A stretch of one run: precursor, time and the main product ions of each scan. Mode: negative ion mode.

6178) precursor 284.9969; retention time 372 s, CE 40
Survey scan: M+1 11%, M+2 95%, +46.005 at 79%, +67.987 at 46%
120.990 1405
128.995 878
176.996 1002
178.992 4290
194.987 853
197.002 1188
214.993 876
216.952 1201
216.989 7993
224.996 1443
244.982 7358
256.981 1135
264.989 10000
284.997 9053

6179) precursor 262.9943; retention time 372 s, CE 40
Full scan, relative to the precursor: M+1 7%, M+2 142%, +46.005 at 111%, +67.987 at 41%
116.995 982
128.995 1696
156.990 1134
166.992 1976
176.996 764
178.992 1338
194.987 4031
202.992 4614
214.993 2649
222.983 1429
223.002 5913
242.990 10000
243.016 2908
262.998 7954

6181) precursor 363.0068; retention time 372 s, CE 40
158.978 2272
190.993 1750
214.992 1559
216.180 2133
228.989 2120
238.993 1826
252.993 1442
256.988 2925
262.997 1854
274.999 1975
283.001 2520
302.992 10000
322.992 8555
343.000 6492

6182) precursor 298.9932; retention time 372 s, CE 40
116.995 1777
150.988 1113
190.992 2383
204.989 1229
211.000 1085
216.020 1347
218.986 2186
232.983 1757
238.993 4237
250.993 1595
259.001 3191
278.991 10000
279.025 1284
282.995 2738

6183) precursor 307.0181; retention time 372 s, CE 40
102.956 2527
178.993 1244
190.992 1594
216.989 3101
218.987 2117
226.993 2847
238.992 1774
240.989 1622
247.002 3220
259.000 984
266.991 10000
278.991 1016
286.999 4656
287.029 1025

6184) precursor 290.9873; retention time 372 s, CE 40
116.995 2113
154.992 2630
166.994 2516
186.998 3943
202.992 6249
204.989 8405
214.118 4643
223.000 4787
230.986 4997
240.988 3491
242.990 2494
250.993 10000
270.983 3937
271.007 7029

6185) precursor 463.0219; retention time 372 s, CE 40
78.958 3579
112.984 10000
146.939 3648
152.995 6828
190.930 3504
233.115 5566
290.991 4430
318.987 3811
327.219 6769
349.198 8868
395.206 5814
402.997 3561
423.009 3514
442.997 5413

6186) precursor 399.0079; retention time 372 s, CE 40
202.995 1536
214.993 1688
235.000 2091
240.992 1399
252.989 2173
255.009 1818
287.202 1602
290.992 4114
298.994 2520
318.988 3682
338.996 4353
359.001 3586
379.007 4585
399.005 10000

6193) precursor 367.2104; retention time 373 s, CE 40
193.084 550
202.995 441
223.000 570
240.989 749
278.991 576
281.046 521
286.993 510
306.988 939
309.041 593
326.995 1137
346.992 1061
349.201 522
352.060 1281
367.210 10000

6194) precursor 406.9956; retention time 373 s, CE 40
92.996 1549
112.986 1316
170.989 1503
190.995 1495
214.996 1312
240.994 1528
252.994 1351
301.002 2433
302.992 1344
326.995 2981
346.996 3169
366.998 3604
387.004 3462
406.999 10000

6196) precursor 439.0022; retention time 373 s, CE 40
92.996 1959
264.994 1824
266.989 2278
300.994 2267
302.992 2690
314.994 2245
338.995 3364
350.991 1873
358.987 1812
371.245 7949
378.997 4612
399.003 3416
419.008 4434
438.996 10000

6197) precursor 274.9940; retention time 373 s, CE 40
92.995 2065
140.995 1742
166.994 640
178.992 2216
204.991 725
206.989 2532
207.007 626
214.992 3467
215.014 760
226.992 2382
234.983 716
235.002 3315
254.990 10000
255.014 1637

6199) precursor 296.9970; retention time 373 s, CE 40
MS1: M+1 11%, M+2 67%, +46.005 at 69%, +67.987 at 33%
68.995 1141
112.985 1846
116.995 756
132.990 1653
140.995 974
178.992 754
188.998 718
190.992 1339
228.989 4470
236.996 813
248.999 1877
256.982 6426
276.989 5723
296.996 10000

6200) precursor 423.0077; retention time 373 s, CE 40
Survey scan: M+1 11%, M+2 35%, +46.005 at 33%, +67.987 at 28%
214.820 3567
214.846 1599
274.998 1494
278.986 10000
298.993 7715
314.992 2524
319.000 3955
339.010 1741
342.990 2151
362.996 3123
377.291 5010
383.000 3347
403.004 3103
423.012 7612

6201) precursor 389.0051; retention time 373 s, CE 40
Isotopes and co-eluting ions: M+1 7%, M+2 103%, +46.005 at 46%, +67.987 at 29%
152.995 1475
173.003 1954
214.993 1639
216.989 2390
252.993 2102
264.988 2069
280.989 1913
288.995 2354
300.998 2301
308.993 1759
328.992 5464
348.999 4219
369.003 4087
389.002 10000

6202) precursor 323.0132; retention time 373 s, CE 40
178.993 3128
192.989 2657
198.998 2608
214.992 4981
216.030 2519
216.989 7351
235.000 4185
242.991 3423
254.991 3939
262.993 6536
282.985 4824
283.006 5886
302.993 10000
308.069 4197

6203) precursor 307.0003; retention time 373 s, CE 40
102.956 2542
178.992 1035
185.118 1265
190.992 1840
216.989 3018
218.987 2091
226.992 2878
238.992 2473
240.988 1595
247.002 3408
259.001 1046
266.991 10000
278.991 997
286.999 4836

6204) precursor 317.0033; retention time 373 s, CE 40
112.984 10000
116.995 374
132.990 478
152.996 353
180.973 1094
190.993 408
228.988 927
240.989 329
248.992 391
256.982 1362
266.986 730
268.982 464
276.988 1379
296.989 1107

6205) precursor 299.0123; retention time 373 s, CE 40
116.995 1569
190.992 1941
202.995 1048
204.989 1111
211.001 1211
214.234 1755
218.987 1995
228.991 1074
232.984 2003
238.993 3767
250.992 1450
259.001 3155
278.991 10000
282.996 2288

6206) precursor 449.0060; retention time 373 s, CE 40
199.134 8403
214.201 3320
214.227 8257
264.994 4490
284.995 3572
301.013 2605
305.007 3403
325.008 2698
329.234 5083
349.000 2585
389.002 2551
409.004 2603
429.007 3569
449.012 10000

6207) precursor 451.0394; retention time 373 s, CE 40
226.992 5592
240.993 6282
246.999 9873
267.006 10000
278.985 6180
287.012 8359
306.985 10000
307.022 7704
326.985 6870
327.028 4049
346.999 5482
390.997 4708
411.005 5996
431.011 6521

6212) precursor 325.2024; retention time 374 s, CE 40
171.102 1508
178.992 1488
190.992 1404
209.118 1403
216.989 2383
228.989 1869
244.984 1440
256.982 2974
264.988 7710
276.988 1548
284.999 4336
304.987 8589
307.191 2852
325.202 10000

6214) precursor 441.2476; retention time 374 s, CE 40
215.888 1168
237.110 2922
266.986 845
285.208 580
305.099 1136
313.238 576
316.982 1517
336.989 660
373.259 10000
380.989 513
395.242 1516
401.005 662
421.006 663
441.247 1464

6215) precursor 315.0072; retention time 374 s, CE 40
178.992 4496
190.994 1973
206.989 3042
216.990 2821
226.992 5183
228.989 6251
244.983 1993
247.000 3878
254.990 3153
255.015 2024
266.985 10000
274.998 5863
294.986 9660
295.018 2402

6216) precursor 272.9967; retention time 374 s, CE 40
116.995 2299
166.992 1785
178.992 792
185.001 1234
204.992 2327
205.011 1076
212.996 1266
214.108 1433
216.989 897
232.987 5205
233.007 1813
252.994 7637
253.024 874
272.996 10000

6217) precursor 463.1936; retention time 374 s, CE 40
78.958 5317
112.985 7021
152.995 10000
190.930 3423
214.030 4797
214.056 8682
233.116 3718
250.997 3252
301.004 3081
327.218 6606
349.200 7251
395.203 5615
402.992 4199
443.006 3447

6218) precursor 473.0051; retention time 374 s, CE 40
92.996 1549
204.991 1514
240.990 1733
252.991 1500
269.048 2065
300.979 2856
301.017 1946
328.982 10000
348.997 3884
369.000 2454
392.989 1495
413.004 2891
433.006 2739
453.011 4114

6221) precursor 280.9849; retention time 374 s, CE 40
96.959 1003
116.995 2622
144.990 1103
166.992 1536
170.987 991
190.993 962
194.987 1136
200.997 950
204.989 1964
221.004 1482
232.983 2520
240.989 9893
260.999 5063
280.988 10000

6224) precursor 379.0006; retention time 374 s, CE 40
112.985 795
146.960 4827
174.955 10000
242.943 2380
250.997 958
252.987 686
270.998 598
290.991 2549
299.000 1094
300.988 605
318.988 2551
338.995 2255
359.002 2410
379.004 3845

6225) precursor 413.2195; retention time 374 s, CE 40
141.066 10000
214.074 1666
215.083 1364
240.988 2102
264.994 1262
268.989 1333
271.145 3975
288.996 1542
309.002 1114
312.997 1622
332.992 1272
352.995 2944
373.000 2700
393.004 2913

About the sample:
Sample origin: Triticum aestivum
MS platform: Thermo Q Exactive HF-X Orbitrap
Sample: method: negative polarity, C18; strain: Zhoumai 22; extract: 80% methanol; material: grain; sample source: wheat grains; cultivar: ZM22
Dataset: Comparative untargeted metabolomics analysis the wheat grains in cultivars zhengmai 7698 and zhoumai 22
